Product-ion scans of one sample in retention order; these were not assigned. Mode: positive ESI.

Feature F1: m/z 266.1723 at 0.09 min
266.174=0.56
249.175=0.17
249.142=0.15
231.159=0.24
173.120=0.16
150.028=0.08
149.023=1.00
123.080=0.12
121.105=0.05
121.032=0.05
115.074=0.17
97.065=0.04
59.052=0.20
57.035=0.08

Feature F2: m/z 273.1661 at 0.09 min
273.168=1.00
266.169=0.41
266.114=0.03
266.087=0.03
256.264=0.08
256.169=0.05
249.164=0.08
249.131=0.03
231.157=0.21
231.123=0.04
199.022=0.04
149.024=0.17
128.952=0.03
59.062=0.15

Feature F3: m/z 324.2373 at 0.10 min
324.239=0.20
307.217=0.15
289.198=0.13
273.168=1.00
273.110=0.09
266.189=0.08
266.170=0.12
241.121=0.07
231.157=0.10
173.117=0.10
149.021=0.12
115.076=0.15
87.045=0.09
59.053=0.09

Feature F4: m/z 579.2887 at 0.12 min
579.294=0.07
512.439=0.04
512.409=0.15
512.345=0.18
495.378=0.03
383.330=1.00
383.271=0.03
383.226=0.02
383.175=0.02
365.315=0.02
327.201=0.08
309.232=0.09
301.142=0.96
273.165=0.03

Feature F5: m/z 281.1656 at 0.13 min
281.166=0.13
228.201=0.03
207.096=0.16
206.088=0.07
205.087=0.09
198.085=0.04
151.029=1.00
150.026=0.85
149.023=0.57
127.088=0.03
123.035=0.04
122.036=0.03
121.029=0.09
58.074=0.03

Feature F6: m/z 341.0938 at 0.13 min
331.218=0.69
331.155=0.09
330.996=0.10
314.167=0.03
314.145=0.18
281.172=0.09
207.085=0.09
206.101=0.10
205.089=0.23
176.982=0.05
152.062=0.05
151.030=0.85
150.026=1.00
149.024=0.68

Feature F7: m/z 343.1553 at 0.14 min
341.093=0.74
331.278=0.13
331.215=1.00
331.178=0.24
281.156=0.47
247.044=0.13
207.090=0.14
206.085=0.19
165.073=0.17
163.073=0.29
151.027=0.70
150.027=0.76
149.023=0.71
59.061=0.16

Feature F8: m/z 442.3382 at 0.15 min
442.337=0.55
425.307=0.74
412.288=1.00
410.306=0.14
410.275=0.36
395.264=0.83
367.267=0.14
341.097=0.26
331.215=0.11
302.141=0.18
233.176=0.11
175.134=0.37
163.076=0.07
59.053=0.16

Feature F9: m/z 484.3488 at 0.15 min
484.344=0.58
467.339=0.13
467.318=0.28
442.332=0.55
425.309=1.00
412.287=0.57
410.301=0.19
395.266=0.43
343.173=0.13
341.092=0.14
327.294=0.10
314.154=0.11
233.175=0.12
175.134=0.23

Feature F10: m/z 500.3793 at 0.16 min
500.379=1.00
484.347=0.87
483.347=0.52
467.334=0.20
467.307=0.30
442.342=0.27
425.324=0.27
425.306=0.48
412.292=0.57
412.243=0.22
395.264=0.40
233.171=0.31
175.133=0.30
59.052=0.19

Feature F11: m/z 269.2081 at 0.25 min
252.176=1.00
251.184=0.46
227.130=0.29
210.158=0.19
186.987=0.27
185.081=0.10
184.954=0.58
169.035=0.10
168.053=0.11
144.152=0.10
143.146=0.10
128.947=0.10
127.085=0.11
59.051=0.19

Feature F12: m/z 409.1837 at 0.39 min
409.182=1.00
401.185=0.47
318.917=0.28
310.847=0.71
302.947=0.30
300.948=0.42
284.974=0.20
220.942=0.26
218.944=0.29
212.970=0.22
212.871=0.22
138.939=0.30
136.940=0.28
114.893=0.38

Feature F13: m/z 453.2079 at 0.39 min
453.209=0.67
415.280=0.02
415.197=0.10
414.898=0.32
409.192=0.08
401.185=0.02
332.891=0.10
317.114=0.03
316.920=1.00
310.848=0.04
234.916=0.50
218.944=0.60
218.257=0.03
136.940=0.31

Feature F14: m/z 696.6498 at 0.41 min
692.852=0.50
676.883=0.20
594.878=0.65
578.905=0.30
512.870=0.20
496.902=0.62
414.902=0.28
398.928=0.27
332.895=0.36
316.921=1.00
300.945=0.17
234.917=0.44
218.945=0.36
136.939=0.17

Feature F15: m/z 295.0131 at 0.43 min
295.014=1.00
221.157=0.02
221.115=0.05
221.060=0.04
220.989=0.04
220.940=0.08
212.989=0.02
212.971=0.10
175.112=0.02
158.052=0.02
138.938=0.43
136.940=0.24
114.893=0.32
112.894=0.05

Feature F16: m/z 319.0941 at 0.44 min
319.096=1.00
317.117=0.35
316.919=0.11
301.142=0.02
300.943=0.01
295.013=0.02
274.912=0.02
236.916=0.04
234.917=0.11
220.942=0.09
220.903=0.02
218.944=0.22
138.939=0.21
136.940=0.17

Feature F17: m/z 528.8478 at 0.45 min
528.851=0.05
514.876=0.02
429.218=1.00
429.145=0.02
416.906=0.02
341.170=0.02
332.897=0.15
327.152=0.04
319.100=0.02
318.919=0.03
236.916=0.04
234.918=0.19
176.876=0.04
136.940=0.13

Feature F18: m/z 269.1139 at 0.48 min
269.117=0.74
267.187=0.14
267.157=0.14
267.131=0.31
267.100=1.00
257.122=0.12
257.094=0.13
257.060=0.14
249.178=0.10
249.149=0.11
249.051=0.16
240.131=0.20
164.080=0.26
163.075=0.13

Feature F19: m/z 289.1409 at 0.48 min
289.140=1.00
281.168=0.16
281.136=0.94
281.080=0.10
269.119=0.29
269.081=0.08
267.118=0.11
267.097=0.19
257.151=0.08
151.028=0.27
150.026=0.23
149.023=0.21
147.064=0.15
135.081=0.68

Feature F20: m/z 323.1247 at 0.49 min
323.127=1.00
299.175=0.13
299.122=1.00
299.087=0.20
289.141=0.63
282.142=0.14
281.142=0.53
281.117=0.25
281.082=0.15
269.123=0.24
267.103=0.16
243.067=0.12
165.078=0.14
135.080=0.29

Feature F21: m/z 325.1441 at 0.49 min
325.141=1.00
323.161=0.30
323.128=0.55
299.161=0.10
299.122=0.31
299.090=0.05
289.139=0.35
282.142=0.06
281.135=0.32
267.103=0.05
195.039=0.07
165.074=0.08
147.067=0.05
135.079=0.08

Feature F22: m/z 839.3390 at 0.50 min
839.340=0.23
811.312=0.03
453.167=1.00
425.136=0.88

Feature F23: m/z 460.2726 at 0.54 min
460.271=0.73
445.297=0.06
445.233=1.00
445.176=0.02
443.208=0.01
428.143=0.20
427.138=0.25
415.213=0.26
295.115=0.01
281.140=0.05
147.063=0.01
135.081=0.09
119.086=0.29
74.099=0.02

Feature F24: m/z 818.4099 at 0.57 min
818.412=0.31
453.169=0.36
432.239=0.66
415.212=1.00
404.208=0.20
397.201=0.01
387.182=0.27
295.118=0.01
281.139=0.06
267.124=0.02
135.081=0.03
119.087=0.09

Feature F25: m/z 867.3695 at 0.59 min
867.371=0.30
455.211=0.01
455.064=0.11
454.883=0.14
454.723=0.24
454.396=0.27
454.253=0.06
454.059=0.21
453.168=1.00
451.731=0.06
437.194=0.03

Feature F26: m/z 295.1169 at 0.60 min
288.290=1.00
277.217=0.09
271.230=0.21
271.186=0.04
249.219=0.04
239.168=0.04
235.203=0.05
193.156=0.03
175.148=0.03
161.090=0.04
149.026=0.03
133.101=0.03
133.066=0.32
127.040=0.02

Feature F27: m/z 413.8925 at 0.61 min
297.136=0.38
295.229=0.11
295.190=0.10
288.290=1.00
279.116=0.11
277.217=0.20
271.228=0.29
271.191=0.10
257.168=0.09
214.255=0.11
206.091=0.12
150.026=0.17
149.026=0.30
133.066=0.91

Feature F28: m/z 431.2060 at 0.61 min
414.208=0.04
413.191=0.02
297.136=0.39
295.123=0.02
288.291=0.14
279.122=0.08
277.216=0.02
271.229=0.02
151.077=0.03
147.066=0.02
135.081=0.02
133.066=1.00
129.055=0.02
119.087=0.04

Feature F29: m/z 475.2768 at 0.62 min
475.274=0.28
473.265=1.00
437.193=0.13
416.215=0.01
119.087=0.02
59.064=0.06

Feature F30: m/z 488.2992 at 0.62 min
488.299=0.26
475.275=0.46
475.216=0.01
475.147=0.02
473.265=1.00
471.760=0.01
437.195=0.11
416.217=0.03
415.206=0.01
119.088=0.02
102.131=0.01
74.099=0.17

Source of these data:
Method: QTOF positive mode
Run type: pooled QC
Data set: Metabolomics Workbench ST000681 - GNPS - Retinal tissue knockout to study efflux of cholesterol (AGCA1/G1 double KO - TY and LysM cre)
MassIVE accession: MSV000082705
